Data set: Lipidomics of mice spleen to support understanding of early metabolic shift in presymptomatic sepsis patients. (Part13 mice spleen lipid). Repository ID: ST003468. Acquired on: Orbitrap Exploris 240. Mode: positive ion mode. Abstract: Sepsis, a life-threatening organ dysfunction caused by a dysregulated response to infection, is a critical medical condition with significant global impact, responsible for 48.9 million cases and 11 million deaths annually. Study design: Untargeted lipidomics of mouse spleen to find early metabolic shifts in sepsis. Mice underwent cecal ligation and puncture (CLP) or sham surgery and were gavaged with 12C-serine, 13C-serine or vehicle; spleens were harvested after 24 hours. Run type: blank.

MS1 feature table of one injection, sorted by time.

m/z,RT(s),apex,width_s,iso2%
460.270,11,1.3e5,3,-
488.301,11,1.2e5,3,-
415.212,11,9.1e4,3,-
760.585,11,5.2e4,3,-
379.014,14,9.6e4,3,-
331.916,33,5.4e4,3,-
608.386,34,1.6e5,4,-
652.412,34,1.3e5,3,-
278.893,34,9.1e4,9,-
492.884,35,2.1e5,3,-
362.927,35,2.0e5,3,-
498.901,35,2.0e5,3,-
371.241,35,1.9e5,6,-
257.101,35,1.8e5,3,-
628.860,35,1.6e5,3,-
235.119,35,1.2e5,3,-
412.210,35,1.2e5,3,-
275.111,35,1.0e5,3,-
371.227,35,9.6e4,3,-
231.084,35,9.1e4,3,-
420.885,35,8.2e4,2,-
485.113,35,7.9e4,3,-
301.141,35,7.0e4,9,-
267.132,35,6.9e4,3,-
696.438,35,6.5e4,4,-
247.115,35,5.4e4,3,-
317.138,35,1.8e5,3,-
305.157,35,1.7e5,3,-
560.872,35,1.5e5,3,-
300.202,35,1.2e5,5,-
267.077,35,1.2e5,3,-
356.909,35,1.1e5,5,-
696.847,35,1.0e5,3,-
316.212,35,6.8e4,4,-
1040.633,35,5.7e4,23,-
284.147,35,5.1e4,3,-
622.843,35,4.8e4,5,-
319.199,36,1.5e5,3,-
225.110,36,1.5e5,4,-
311.233,36,1.3e5,3,-
